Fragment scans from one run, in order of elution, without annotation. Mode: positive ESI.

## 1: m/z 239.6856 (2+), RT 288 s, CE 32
58.065 : 13.5 | 84.081 : 6.5 | 112.113 : 7.4 | 129.103 : 12.5 | 157.117 : 5.4 | 166.122 : 9.3 | 173.132 : 5.4 | 199.146 : 9.1 | 213.162 : 51.8 | 213.663 : 13.7 | 222.167 : 100.0 | 222.669 : 23.8 | 225.042 : 7.7 | 230.680 : 24.5 | 231.179 : 11.0 | 239.685 : 8.2 | 403.296 : 6.8 | 421.309 : 8.2

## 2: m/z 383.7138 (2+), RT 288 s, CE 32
84.081 : 18.1 | 86.096 : 44.7 | 87.055 : 18.9 | 95.060 : 13.1 | 110.072 : 16.1 | 120.081 : 57.2 | 121.084 : 42.9 | 129.102 : 22.5 | 136.087 : 48.3 | 164.082 : 27.8 | 254.121 : 16.5 | 292.140 : 25.4 | 309.654 : 14.9 | 318.166 : 11.9 | 318.659 : 13.6 | 327.171 : 23.4 | 375.201 : 21.1 | 383.713 : 100.0

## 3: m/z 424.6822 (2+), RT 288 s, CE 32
86.096 : 32.3 | 110.072 : 14.8 | 202.570 : 13.2 | 257.613 : 18.5 | 258.107 : 20.8 | 266.619 : 22.9 | 279.627 : 12.2 | 306.612 : 13.5 | 315.619 : 21.2 | 324.132 : 45.1 | 337.631 : 15.7 | 346.145 : 60.3 | 346.645 : 15.6 | 380.674 : 46.0 | 381.175 : 13.5 | 402.687 : 100.0 | 403.190 : 30.1 | 424.682 : 16.3

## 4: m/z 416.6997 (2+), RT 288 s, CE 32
86.097 : 7.0 | 95.061 : 3.3 | 110.071 : 17.2 | 110.096 : 2.8 | 129.103 : 4.0 | 136.087 : 10.9 | 155.092 : 2.7 | 164.082 : 5.6 | 201.125 : 3.4 | 202.126 : 2.6 | 249.098 : 2.8 | 292.139 : 3.4 | 329.156 : 3.5 | 329.650 : 4.0 | 338.163 : 25.2 | 338.664 : 6.9 | 394.705 : 100.0 | 395.207 : 30.4

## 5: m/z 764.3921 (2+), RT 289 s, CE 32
110.071 : 21.3 | 129.102 : 6.0 | 130.050 : 19.2 | 147.077 : 34.4 | 166.061 : 17.5 | 209.140 : 7.8 | 218.114 : 8.3 | 220.108 : 14.0 | 237.135 : 37.5 | 294.156 : 12.6 | 362.167 : 10.7 | 691.359 : 14.6 | 691.857 : 6.1 | 755.393 : 5.5 | 755.880 : 6.0 | 764.395 : 100.0 | 1166.618 : 5.9 | 1291.652 : 7.6

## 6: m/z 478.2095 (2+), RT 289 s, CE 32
98.096 : 11.7 | 110.072 : 100.0 | 112.112 : 12.0 | 129.139 : 7.4 | 225.097 : 6.8 | 227.140 : 18.1 | 350.234 : 11.2 | 378.684 : 7.5 | 389.695 : 15.7 | 403.693 : 17.8 | 404.288 : 7.8 | 412.693 : 9.1 | 447.211 : 22.2 | 447.711 : 8.7 | 456.215 : 98.8 | 456.714 : 36.4 | 641.320 : 10.1 | 669.320 : 16.6

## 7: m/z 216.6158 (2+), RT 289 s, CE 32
86.096 : 65.0 | 99.081 : 5.3 | 110.071 : 100.0 | 136.076 : 41.6 | 138.067 : 10.7 | 156.078 : 8.2 | 165.055 : 8.1 | 166.061 : 9.3 | 182.082 : 5.0 | 186.969 : 7.2 | 202.964 : 12.0 | 203.016 : 7.0 | 234.122 : 4.8 | 251.150 : 9.7 | 273.134 : 7.3 | 301.130 : 13.1 | 319.140 : 33.2 | 320.142 : 4.7

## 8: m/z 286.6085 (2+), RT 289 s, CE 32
88.040 : 14.7 | 110.072 : 53.6 | 130.065 : 100.0 | 136.088 : 8.5 | 159.092 : 19.7 | 170.060 : 19.9 | 188.071 : 48.1 | 206.093 : 35.5 | 225.098 : 13.7 | 230.119 : 12.8 | 233.595 : 11.9 | 236.066 : 11.0 | 246.088 : 20.1 | 253.093 : 46.8 | 254.601 : 17.2 | 255.094 : 11.6 | 263.606 : 57.3 | 264.106 : 11.5

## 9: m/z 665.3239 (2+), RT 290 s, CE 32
101.071 : 4.4 | 110.072 : 2.8 | 129.102 : 8.1 | 209.056 : 2.5 | 216.099 : 1.8 | 227.065 : 6.3 | 240.135 : 2.5 | 284.087 : 5.4 | 337.150 : 3.3 | 355.161 : 6.2 | 383.158 : 3.9 | 477.244 : 4.0 | 576.309 : 6.3 | 656.810 : 2.1 | 665.324 : 100.0 | 691.337 : 8.2 | 819.436 : 5.2 | 947.484 : 2.9

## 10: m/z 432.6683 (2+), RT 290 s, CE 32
86.096 : 21.1 | 87.055 : 13.8 | 88.040 : 5.7 | 110.072 : 5.3 | 124.040 : 6.7 | 141.103 : 5.7 | 145.061 : 5.6 | 170.045 : 15.0 | 183.113 : 8.0 | 186.087 : 5.6 | 187.071 : 24.0 | 201.123 : 100.0 | 204.098 : 44.2 | 205.081 : 16.0 | 229.118 : 35.4 | 251.151 : 4.1 | 343.161 : 6.1 | 344.145 : 19.9

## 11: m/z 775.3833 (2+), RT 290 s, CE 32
110.071 : 18.6 | 130.049 : 3.1 | 147.076 : 4.5 | 164.118 : 3.8 | 166.061 : 8.9 | 195.087 : 4.8 | 201.123 : 2.7 | 209.140 : 4.6 | 220.107 : 5.2 | 237.135 : 16.0 | 294.157 : 6.7 | 725.858 : 6.7 | 757.056 : 2.6 | 757.856 : 4.4 | 775.374 : 100.0 | 1143.515 : 4.8 | 1313.640 : 10.2 | 1314.605 : 3.6

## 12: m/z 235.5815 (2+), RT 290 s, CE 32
86.097 : 23.2 | 90.055 : 6.3 | 120.080 : 6.7 | 169.060 : 7.8 | 178.068 : 34.0 | 178.565 : 10.5 | 187.074 : 100.0 | 187.568 : 23.3 | 190.566 : 10.1 | 199.570 : 14.2 | 201.123 : 6.1 | 206.065 : 8.7 | 227.071 : 8.2 | 235.581 : 43.5 | 243.028 : 9.8 | 284.091 : 9.2 | 302.103 : 9.6 | 355.130 : 14.7

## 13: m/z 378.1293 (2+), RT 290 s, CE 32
69.070 : 11.6 | 84.045 : 7.7 | 84.081 : 21.2 | 86.096 : 100.0 | 99.575 : 7.4 | 100.056 : 6.8 | 129.103 : 94.8 | 186.122 : 9.8 | 240.136 : 9.0 | 264.371 : 7.7 | 353.216 : 8.9 | 500.284 : 7.9 | 509.278 : 9.9

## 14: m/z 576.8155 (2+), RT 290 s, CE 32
84.045 : 46.6 | 84.081 : 28.1 | 86.096 : 45.5 | 101.071 : 18.6 | 110.072 : 100.0 | 129.102 : 45.8 | 130.050 : 16.7 | 136.075 : 27.8 | 147.077 : 15.2 | 187.145 : 25.6 | 201.124 : 29.0 | 237.125 : 17.9 | 504.579 : 14.9 | 504.915 : 9.6 | 511.233 : 9.9 | 576.815 : 78.7 | 756.365 : 24.9 | 782.400 : 11.8

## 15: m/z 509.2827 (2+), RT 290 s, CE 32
72.081 : 20.8 | 84.044 : 47.4 | 84.081 : 37.3 | 86.097 : 15.8 | 101.071 : 15.5 | 102.055 : 20.3 | 110.071 : 51.2 | 129.101 : 28.8 | 130.050 : 100.0 | 147.076 : 94.7 | 164.080 : 13.7 | 166.060 : 20.3 | 182.083 : 15.6 | 220.107 : 13.6 | 237.135 : 37.6 | 294.160 : 16.5 | 409.835 : 13.0 | 961.104 : 12.9

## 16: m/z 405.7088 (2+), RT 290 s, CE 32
84.081 : 22.4 | 86.096 : 26.1 | 87.055 : 17.7 | 95.060 : 9.8 | 110.071 : 34.2 | 129.102 : 19.0 | 136.088 : 39.6 | 156.079 : 12.1 | 164.081 : 15.0 | 201.125 : 11.1 | 212.094 : 9.7 | 292.141 : 14.8 | 309.653 : 12.1 | 327.173 : 17.4 | 375.198 : 14.4 | 383.713 : 100.0 | 384.211 : 24.7 | 521.288 : 13.7

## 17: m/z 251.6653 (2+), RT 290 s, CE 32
72.081 : 2.0 | 84.081 : 3.1 | 86.096 : 10.4 | 130.086 : 3.0 | 138.053 : 100.0 | 139.056 : 3.3 | 147.113 : 5.3 | 152.071 : 10.2 | 154.084 : 48.6 | 155.086 : 2.1 | 197.128 : 3.4 | 260.195 : 2.1

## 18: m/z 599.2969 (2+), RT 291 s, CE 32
110.071 : 31.7 | 127.087 : 9.0 | 141.102 : 11.9 | 169.097 : 10.7 | 186.124 : 59.5 | 214.118 : 22.0 | 243.109 : 7.9 | 492.740 : 8.9 | 546.775 : 7.6 | 547.274 : 6.5 | 590.293 : 10.2 | 590.789 : 9.1 | 599.297 : 100.0 | 756.363 : 6.6 | 885.408 : 10.5 | 955.493 : 5.8 | 984.475 : 18.2 | 985.466 : 6.4

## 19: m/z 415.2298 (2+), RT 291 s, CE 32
70.065 : 7.7 | 72.080 : 6.0 | 84.044 : 11.0 | 86.096 : 5.8 | 102.055 : 5.6 | 112.088 : 5.6 | 128.071 : 5.4 | 185.093 : 18.1 | 213.090 : 5.7 | 222.656 : 8.2 | 230.636 : 7.2 | 287.178 : 13.6 | 336.675 : 44.0 | 337.176 : 10.6 | 358.687 : 8.1 | 393.217 : 100.0 | 393.718 : 31.5 | 415.231 : 60.2

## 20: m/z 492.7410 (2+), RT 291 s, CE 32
72.081 : 39.1 | 102.055 : 5.1 | 110.071 : 73.1 | 201.123 : 14.1 | 229.118 : 11.7 | 239.152 : 4.8 | 243.108 : 5.5 | 378.686 : 8.9 | 426.222 : 20.1 | 426.723 : 8.3 | 440.220 : 16.2 | 440.722 : 6.6 | 449.226 : 7.3 | 483.736 : 18.6 | 484.236 : 9.0 | 492.741 : 100.0 | 714.376 : 5.7 | 742.373 : 9.2

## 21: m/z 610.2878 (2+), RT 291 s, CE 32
110.071 : 10.6 | 141.103 : 2.2 | 186.124 : 11.0 | 214.119 : 4.3 | 265.091 : 1.9 | 475.239 : 3.6 | 489.238 : 5.5 | 489.735 : 2.2 | 498.243 : 2.8 | 543.769 : 6.0 | 544.269 : 2.9 | 557.767 : 8.6 | 558.266 : 4.5 | 566.770 : 3.2 | 601.287 : 4.5 | 601.779 : 6.6 | 602.267 : 2.7 | 610.288 : 100.0

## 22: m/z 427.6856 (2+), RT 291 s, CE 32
70.065 : 5.8 | 72.081 : 7.9 | 86.097 : 4.7 | 98.097 : 5.5 | 110.072 : 76.1 | 112.087 : 5.0 | 156.077 : 48.5 | 213.124 : 16.8 | 239.150 : 6.3 | 241.128 : 5.9 | 267.109 : 6.6 | 335.170 : 33.5 | 335.668 : 9.4 | 405.691 : 100.0 | 406.192 : 32.1 | 486.255 : 5.7 | 627.306 : 5.0 | 655.307 : 7.6

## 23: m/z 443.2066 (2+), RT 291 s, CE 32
72.081 : 7.7 | 84.044 : 9.4 | 102.055 : 9.6 | 110.071 : 100.0 | 183.113 : 13.9 | 201.123 : 9.4 | 367.683 : 15.1 | 368.186 : 6.2 | 376.688 : 21.5 | 378.686 : 7.7 | 390.685 : 18.3 | 399.690 : 7.8 | 425.199 : 7.0 | 434.201 : 36.2 | 434.702 : 13.5 | 443.210 : 98.0 | 615.311 : 6.8 | 643.306 : 10.8

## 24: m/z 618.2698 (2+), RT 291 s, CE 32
110.071 : 16.4 | 186.124 : 5.6 | 338.653 : 8.2 | 347.166 : 19.7 | 347.666 : 4.9 | 363.134 : 4.3 | 368.177 : 14.0 | 368.678 : 3.4 | 432.700 : 3.5 | 565.747 : 5.9 | 566.248 : 3.7 | 600.752 : 3.4 | 603.270 : 4.4 | 609.267 : 13.1 | 609.759 : 13.8 | 610.256 : 4.3 | 618.271 : 100.0 | 693.324 : 4.3

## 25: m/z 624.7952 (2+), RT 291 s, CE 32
110.072 : 53.1 | 162.092 : 13.1 | 284.103 : 29.4 | 299.150 : 30.3 | 327.146 : 12.5 | 579.281 : 12.3 | 587.799 : 15.9 | 588.145 : 24.1 | 594.286 : 20.1 | 602.801 : 100.0 | 603.295 : 43.1 | 606.175 : 84.4 | 607.171 : 38.0 | 609.277 : 51.7 | 609.612 : 52.8 | 609.943 : 25.1 | 750.352 : 18.9 | 750.842 : 15.0

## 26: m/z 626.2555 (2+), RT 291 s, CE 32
110.071 : 70.0 | 141.103 : 23.7 | 169.098 : 20.6 | 186.124 : 99.8 | 214.118 : 33.6 | 379.111 : 21.1 | 449.199 : 52.6 | 462.204 : 22.4 | 559.741 : 28.0 | 573.736 : 59.6 | 574.235 : 31.1 | 582.738 : 19.8 | 594.755 : 43.0 | 595.254 : 35.9 | 603.799 : 26.8 | 608.175 : 22.5 | 617.251 : 100.0 | 617.750 : 59.7

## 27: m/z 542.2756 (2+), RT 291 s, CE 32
84.044 : 41.3 | 84.081 : 10.0 | 86.096 : 20.6 | 110.072 : 79.4 | 129.102 : 14.2 | 130.050 : 24.2 | 147.076 : 20.1 | 171.149 : 30.0 | 199.145 : 10.9 | 201.123 : 47.9 | 202.127 : 11.2 | 229.117 : 10.4 | 475.757 : 11.2 | 489.757 : 10.3 | 533.263 : 15.4 | 542.275 : 100.0 | 673.037 : 10.0 | 885.419 : 10.0

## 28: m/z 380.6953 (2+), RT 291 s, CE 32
70.029 : 21.3 | 72.081 : 100.0 | 84.081 : 12.5 | 101.071 : 8.9 | 110.072 : 19.8 | 118.086 : 11.4 | 127.087 : 8.6 | 129.102 : 52.0 | 145.061 : 13.5 | 173.056 : 11.9 | 226.119 : 21.6 | 239.150 : 14.7 | 240.134 : 14.6 | 244.130 : 7.0 | 355.162 : 7.4 | 361.209 : 8.2 | 472.243 : 8.2 | 489.268 : 7.9

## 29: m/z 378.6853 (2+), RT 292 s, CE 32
72.081 : 22.3 | 84.044 : 5.8 | 84.081 : 6.1 | 86.097 : 12.6 | 110.071 : 99.5 | 129.102 : 12.3 | 156.077 : 6.3 | 239.150 : 17.4 | 256.177 : 7.7 | 312.167 : 52.1 | 312.669 : 14.3 | 326.164 : 23.8 | 335.170 : 15.5 | 369.680 : 36.4 | 370.177 : 11.7 | 378.686 : 100.0 | 486.268 : 10.4 | 514.266 : 14.1

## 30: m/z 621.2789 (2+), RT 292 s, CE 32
98.096 : 37.9 | 110.071 : 58.2 | 114.055 : 17.6 | 136.075 : 17.5 | 182.082 : 10.5 | 186.124 : 14.6 | 213.124 : 34.9 | 241.119 : 35.6 | 253.093 : 11.7 | 600.605 : 19.7 | 600.939 : 14.1 | 606.280 : 100.0 | 606.616 : 87.9 | 606.950 : 44.8 | 612.764 : 12.9 | 621.280 : 92.3 | 788.862 : 23.1 | 789.359 : 18.4

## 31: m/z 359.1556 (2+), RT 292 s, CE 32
55.055 : 9.9 | 70.065 : 12.2 | 72.081 : 54.2 | 84.044 : 25.8 | 102.055 : 15.8 | 110.024 : 8.8 | 110.071 : 100.0 | 112.087 : 11.4 | 126.056 : 16.4 | 152.071 : 31.4 | 156.077 : 44.1 | 183.113 : 11.1 | 251.138 : 21.0 | 279.135 : 17.1 | 335.167 : 16.7 | 344.170 : 9.7 | 390.685 : 16.6 | 399.690 : 29.7

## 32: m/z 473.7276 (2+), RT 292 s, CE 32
72.081 : 60.4 | 84.044 : 25.3 | 84.081 : 23.0 | 101.071 : 16.8 | 102.055 : 36.6 | 118.087 : 18.7 | 124.040 : 22.7 | 129.102 : 60.3 | 141.066 : 67.8 | 159.076 : 100.0 | 187.072 : 69.8 | 239.150 : 22.5 | 240.134 : 26.6 | 355.163 : 16.4 | 361.208 : 24.7 | 380.693 : 22.1 | 489.270 : 14.6 | 760.384 : 32.6

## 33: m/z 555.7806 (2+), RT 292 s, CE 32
84.081 : 9.1 | 88.039 : 7.4 | 110.071 : 46.2 | 127.087 : 17.7 | 129.102 : 11.0 | 141.102 : 22.9 | 156.077 : 38.7 | 169.097 : 20.3 | 186.124 : 100.0 | 201.123 : 9.3 | 214.118 : 33.3 | 229.118 : 8.0 | 449.225 : 9.8 | 555.781 : 44.1 | 669.332 : 6.4 | 798.376 : 10.2 | 897.444 : 18.1 | 898.447 : 6.3

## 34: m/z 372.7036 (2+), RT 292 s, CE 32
70.065 : 9.4 | 72.081 : 34.8 | 73.084 : 7.7 | 84.044 : 19.7 | 102.055 : 22.4 | 110.071 : 21.1 | 112.088 : 7.6 | 144.066 : 13.1 | 156.077 : 11.6 | 172.061 : 8.7 | 186.124 : 8.8 | 222.657 : 8.7 | 230.635 : 10.3 | 287.178 : 17.2 | 316.162 : 46.9 | 316.662 : 11.2 | 372.703 : 100.0 | 450.729 : 7.5

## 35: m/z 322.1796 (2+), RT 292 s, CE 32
70.065 : 11.1 | 84.044 : 5.9 | 86.096 : 11.7 | 110.059 : 4.2 | 112.088 : 5.9 | 128.071 : 3.7 | 166.114 : 10.7 | 175.119 : 6.6 | 222.121 : 3.6 | 222.657 : 16.1 | 223.158 : 3.3 | 243.643 : 56.0 | 244.144 : 12.2 | 261.655 : 3.4 | 288.204 : 3.8 | 291.672 : 5.0 | 300.185 : 100.0 | 300.686 : 28.9

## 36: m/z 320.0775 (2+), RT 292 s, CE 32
110.072 : 12.4 | 159.047 : 20.2 | 173.965 : 18.0 | 177.059 : 9.7 | 182.970 : 8.1 | 205.034 : 17.9 | 214.041 : 17.8 | 247.036 : 7.1 | 256.043 : 11.5 | 284.057 : 57.1 | 284.557 : 23.8 | 293.062 : 84.5 | 293.563 : 22.2 | 302.067 : 100.0 | 302.568 : 31.6 | 311.072 : 15.4 | 391.056 : 7.2 | 409.062 : 11.1

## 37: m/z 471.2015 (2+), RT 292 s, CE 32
70.065 : 24.4 | 72.081 : 9.0 | 84.081 : 10.7 | 110.071 : 100.0 | 129.102 : 16.1 | 187.144 : 23.9 | 213.124 : 14.6 | 239.152 : 17.7 | 312.166 : 8.8 | 369.679 : 9.2 | 378.685 : 19.2 | 382.691 : 9.8 | 396.686 : 17.5 | 440.202 : 20.2 | 449.207 : 94.1 | 449.708 : 30.5 | 555.924 : 7.7 | 655.308 : 14.2

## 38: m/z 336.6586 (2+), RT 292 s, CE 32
60.045 : 9.8 | 70.065 : 16.2 | 72.081 : 23.3 | 84.045 : 10.0 | 102.055 : 12.2 | 105.066 : 11.2 | 110.071 : 100.0 | 127.087 : 13.0 | 156.077 : 28.8 | 213.097 : 14.3 | 262.062 : 7.4 | 310.176 : 20.4 | 320.835 : 17.6 | 321.168 : 9.7 | 338.172 : 9.1 | 347.696 : 8.0 | 412.219 : 11.0 | 435.223 : 7.5

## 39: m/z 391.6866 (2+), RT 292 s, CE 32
70.066 : 16.9 | 72.081 : 77.0 | 84.044 : 24.9 | 110.071 : 100.0 | 129.103 : 19.8 | 149.023 : 48.4 | 156.077 : 50.9 | 164.107 : 13.2 | 183.113 : 17.5 | 186.124 : 16.0 | 212.129 : 19.5 | 230.139 : 47.5 | 255.173 : 22.6 | 307.166 : 63.7 | 337.175 : 22.0 | 355.186 : 75.5 | 373.197 : 38.2 | 391.688 : 91.9

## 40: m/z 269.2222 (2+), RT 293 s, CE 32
58.065 : 33.4 | 74.061 : 16.3 | 81.070 : 67.2 | 84.045 : 24.9 | 84.081 : 45.5 | 98.096 : 18.1 | 99.081 : 59.6 | 110.072 : 23.0 | 112.112 : 93.2 | 129.138 : 24.7 | 241.129 : 17.1 | 242.699 : 21.5 | 251.206 : 17.8 | 251.705 : 58.6 | 260.217 : 100.0 | 260.713 : 72.8 | 269.219 : 95.0 | 351.697 : 16.5

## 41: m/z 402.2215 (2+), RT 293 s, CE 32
70.065 : 35.9 | 72.081 : 92.9 | 74.060 : 13.9 | 84.044 : 28.3 | 84.081 : 31.7 | 86.096 : 25.1 | 87.055 : 13.3 | 101.071 : 12.1 | 110.072 : 62.5 | 127.088 : 12.7 | 129.102 : 30.7 | 186.123 : 28.2 | 287.177 : 17.3 | 345.681 : 31.9 | 346.180 : 11.2 | 390.188 : 15.7 | 402.224 : 100.0 | 495.248 : 15.1

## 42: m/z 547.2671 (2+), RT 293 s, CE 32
88.039 : 23.1 | 100.076 : 17.1 | 102.055 : 8.0 | 110.071 : 81.5 | 112.087 : 6.6 | 141.102 : 7.1 | 156.077 : 40.2 | 169.097 : 10.9 | 186.124 : 18.7 | 214.118 : 7.0 | 503.752 : 33.6 | 504.253 : 15.0 | 538.264 : 6.5 | 538.757 : 14.2 | 547.269 : 100.0 | 669.333 : 7.4 | 798.374 : 9.2 | 1006.502 : 7.6

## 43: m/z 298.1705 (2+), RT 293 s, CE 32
70.065 : 3.4 | 110.072 : 4.9 | 234.155 : 3.7 | 243.161 : 2.9 | 265.020 : 2.7 | 266.020 : 8.5 | 266.162 : 4.7 | 266.661 : 3.9 | 267.998 : 3.2 | 275.170 : 8.9 | 281.052 : 14.1 | 282.052 : 23.2 | 283.036 : 6.2 | 284.030 : 17.6 | 298.170 : 17.4 | 300.062 : 100.0 | 300.143 : 2.7 | 301.059 : 15.4

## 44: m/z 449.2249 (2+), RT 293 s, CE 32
72.081 : 58.3 | 102.055 : 5.2 | 110.071 : 42.7 | 112.087 : 3.8 | 156.077 : 39.4 | 183.113 : 5.2 | 201.123 : 16.5 | 229.118 : 9.9 | 239.151 : 4.6 | 267.109 : 4.8 | 335.170 : 13.0 | 335.673 : 3.5 | 399.691 : 4.1 | 426.223 : 4.5 | 449.225 : 100.0 | 532.273 : 3.5 | 669.335 : 5.8 | 742.373 : 5.5

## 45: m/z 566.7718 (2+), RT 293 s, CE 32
110.071 : 9.6 | 141.103 : 2.0 | 156.077 : 3.7 | 169.096 : 2.1 | 178.058 : 1.8 | 186.124 : 10.9 | 214.119 : 4.7 | 433.722 : 5.3 | 475.241 : 2.0 | 489.242 : 2.9 | 489.731 : 3.3 | 498.242 : 41.8 | 498.743 : 14.8 | 557.766 : 1.9 | 558.260 : 4.5 | 558.762 : 2.1 | 566.772 : 100.0 | 973.514 : 2.0

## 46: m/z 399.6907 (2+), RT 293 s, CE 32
70.065 : 7.2 | 72.081 : 32.6 | 84.045 : 11.5 | 102.055 : 11.4 | 110.071 : 100.0 | 112.087 : 8.8 | 156.077 : 48.2 | 183.115 : 14.4 | 186.123 : 18.4 | 201.124 : 12.4 | 335.168 : 10.6 | 390.686 : 36.5 | 391.187 : 10.9 | 399.691 : 78.6 | 443.205 : 7.7 | 492.741 : 16.5 | 514.259 : 7.1 | 615.319 : 7.5

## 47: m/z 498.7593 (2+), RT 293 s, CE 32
72.081 : 85.1 | 110.071 : 29.0 | 156.077 : 36.4 | 171.149 : 48.8 | 199.144 : 16.6 | 201.124 : 6.8 | 229.121 : 5.0 | 247.092 : 7.0 | 399.690 : 7.2 | 449.226 : 12.1 | 449.728 : 5.6 | 498.759 : 100.0 | 609.808 : 7.4 | 661.315 : 5.6 | 669.331 : 8.0 | 798.376 : 22.4 | 799.374 : 5.9 | 841.439 : 5.7

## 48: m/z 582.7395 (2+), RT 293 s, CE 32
110.072 : 55.1 | 112.087 : 22.2 | 127.087 : 14.3 | 141.102 : 20.6 | 156.077 : 28.8 | 169.097 : 17.7 | 186.124 : 80.0 | 214.119 : 26.2 | 376.165 : 16.1 | 379.107 : 14.0 | 462.206 : 19.8 | 524.230 : 15.9 | 530.734 : 26.9 | 531.238 : 15.0 | 560.243 : 19.4 | 573.739 : 21.6 | 574.231 : 20.3 | 582.742 : 100.0

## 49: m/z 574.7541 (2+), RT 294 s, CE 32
110.072 : 22.2 | 156.077 : 8.6 | 186.124 : 4.6 | 338.653 : 12.0 | 347.166 : 36.2 | 347.666 : 9.2 | 359.663 : 5.6 | 368.177 : 26.2 | 368.677 : 8.0 | 396.152 : 6.5 | 432.700 : 6.1 | 497.219 : 6.7 | 497.718 : 4.9 | 506.226 : 13.3 | 506.727 : 5.1 | 565.749 : 9.3 | 566.245 : 13.7 | 574.755 : 100.0

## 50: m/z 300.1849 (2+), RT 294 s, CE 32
55.055 : 14.5 | 70.065 : 12.8 | 72.081 : 100.0 | 84.045 : 13.8 | 86.096 : 10.2 | 102.055 : 10.6 | 110.072 : 59.7 | 156.077 : 33.8 | 183.113 : 11.5 | 201.124 : 12.8 | 222.657 : 10.9 | 243.643 : 46.4 | 244.144 : 11.0 | 300.185 : 73.1 | 335.169 : 18.0 | 390.687 : 16.6 | 399.690 : 30.3 | 400.195 : 13.1

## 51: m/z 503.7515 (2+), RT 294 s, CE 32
70.065 : 14.6 | 72.081 : 100.0 | 84.044 : 9.8 | 100.076 : 87.8 | 102.055 : 19.1 | 110.071 : 90.7 | 156.077 : 52.0 | 181.133 : 9.1 | 227.140 : 8.0 | 310.176 : 13.7 | 454.217 : 24.4 | 454.717 : 8.7 | 503.752 : 71.8 | 770.361 : 7.9 | 780.366 : 7.7 | 808.362 : 22.1 | 907.428 : 27.9 | 908.431 : 10.5

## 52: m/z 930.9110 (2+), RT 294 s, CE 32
129.102 : 2.3 | 213.124 : 5.8 | 241.119 : 8.0 | 253.092 : 2.9 | 312.157 : 2.0 | 541.220 : 2.4 | 638.802 : 4.5 | 788.865 : 6.3 | 789.357 : 3.0 | 818.377 : 2.5 | 899.901 : 4.5 | 900.395 : 5.7 | 908.907 : 100.0 | 909.403 : 58.6 | 930.905 : 14.3 | 1024.526 : 3.1 | 1139.557 : 2.5 | 1276.620 : 2.5

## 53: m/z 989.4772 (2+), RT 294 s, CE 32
173.128 : 2.2 | 183.113 : 2.9 | 195.087 : 2.8 | 201.124 : 3.1 | 428.179 : 2.6 | 758.357 : 2.0 | 824.365 : 1.8 | 832.870 : 10.7 | 833.370 : 5.6 | 843.415 : 1.9 | 889.412 : 1.8 | 914.945 : 2.5 | 980.460 : 4.7 | 980.960 : 3.6 | 981.454 : 1.9 | 989.466 : 100.0 | 1664.700 : 3.6 | 1665.718 : 1.9

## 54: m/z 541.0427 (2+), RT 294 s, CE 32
84.045 : 70.0 | 84.081 : 28.5 | 86.096 : 45.0 | 101.071 : 20.5 | 102.055 : 16.9 | 110.072 : 100.0 | 129.102 : 40.9 | 130.050 : 49.1 | 147.077 : 37.7 | 156.077 : 14.9 | 201.124 : 82.7 | 229.118 : 13.0 | 241.082 : 15.7 | 251.150 : 12.0 | 629.678 : 16.2 | 630.012 : 11.8 | 672.357 : 13.9 | 672.690 : 13.5

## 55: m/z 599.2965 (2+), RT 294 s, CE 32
110.072 : 46.7 | 127.087 : 8.1 | 141.102 : 13.9 | 169.097 : 12.3 | 186.124 : 59.7 | 214.118 : 20.5 | 243.109 : 6.8 | 492.749 : 6.9 | 546.779 : 7.8 | 576.739 : 7.3 | 581.598 : 9.4 | 590.294 : 9.7 | 590.789 : 10.6 | 599.298 : 100.0 | 756.358 : 6.8 | 885.409 : 11.2 | 984.476 : 19.2 | 985.468 : 6.9

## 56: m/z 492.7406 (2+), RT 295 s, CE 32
70.066 : 28.3 | 72.081 : 49.9 | 84.044 : 27.7 | 84.081 : 25.0 | 102.055 : 17.5 | 110.072 : 98.5 | 129.102 : 35.6 | 156.077 : 18.0 | 187.145 : 12.1 | 201.123 : 15.8 | 261.061 : 18.3 | 418.232 : 17.3 | 426.225 : 16.8 | 432.890 : 22.0 | 433.225 : 12.7 | 440.219 : 17.4 | 492.743 : 100.0 | 609.816 : 14.7

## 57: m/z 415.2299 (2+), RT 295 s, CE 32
70.065 : 9.1 | 84.045 : 12.2 | 86.097 : 7.1 | 102.055 : 5.6 | 166.114 : 5.3 | 175.119 : 5.2 | 185.092 : 20.8 | 201.124 : 5.4 | 213.086 : 6.6 | 222.656 : 9.3 | 230.636 : 6.6 | 287.177 : 13.8 | 336.675 : 42.5 | 337.176 : 10.0 | 358.688 : 8.1 | 393.217 : 100.0 | 393.718 : 30.7 | 415.231 : 52.8

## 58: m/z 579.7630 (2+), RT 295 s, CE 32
84.045 : 8.5 | 101.071 : 13.4 | 110.072 : 54.0 | 110.096 : 7.0 | 120.081 : 19.2 | 129.103 : 7.2 | 146.096 : 9.0 | 203.119 : 10.0 | 231.114 : 6.8 | 239.112 : 9.4 | 257.124 : 10.6 | 484.240 : 11.5 | 498.237 : 9.7 | 548.762 : 18.7 | 549.259 : 15.0 | 557.768 : 100.0 | 558.269 : 47.0 | 579.763 : 10.8

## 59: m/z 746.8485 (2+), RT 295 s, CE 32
110.072 : 10.0 | 129.103 : 9.9 | 247.091 : 6.0 | 355.167 : 4.6 | 477.244 : 5.5 | 552.293 : 11.5 | 552.792 : 5.8 | 576.312 : 8.7 | 609.812 : 7.4 | 610.317 : 4.3 | 674.333 : 14.4 | 674.827 : 8.1 | 691.340 : 8.5 | 716.699 : 4.1 | 717.027 : 4.2 | 746.856 : 100.0 | 819.422 : 6.1 | 947.484 : 5.8

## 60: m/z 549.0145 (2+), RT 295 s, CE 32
84.044 : 36.9 | 84.081 : 23.8 | 86.097 : 41.0 | 101.071 : 22.0 | 110.072 : 100.0 | 129.102 : 28.9 | 136.076 : 19.8 | 182.128 : 13.3 | 183.112 : 20.7 | 186.123 : 13.7 | 187.144 : 24.4 | 200.138 : 14.1 | 237.128 : 16.1 | 584.599 : 35.2 | 584.927 : 31.6 | 585.254 : 12.4 | 615.275 : 14.8 | 615.611 : 15.4

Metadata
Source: Homo sapiens
Mass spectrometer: Thermo Q Exactive HF-X Orbitrap
Preparation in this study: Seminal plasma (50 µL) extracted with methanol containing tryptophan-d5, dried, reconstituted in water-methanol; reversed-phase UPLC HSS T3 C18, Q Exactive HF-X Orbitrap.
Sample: material: seminal plasma; clinical group: low semen quality; birth outcome: Not-live birth; seminal quality: LSQ
Data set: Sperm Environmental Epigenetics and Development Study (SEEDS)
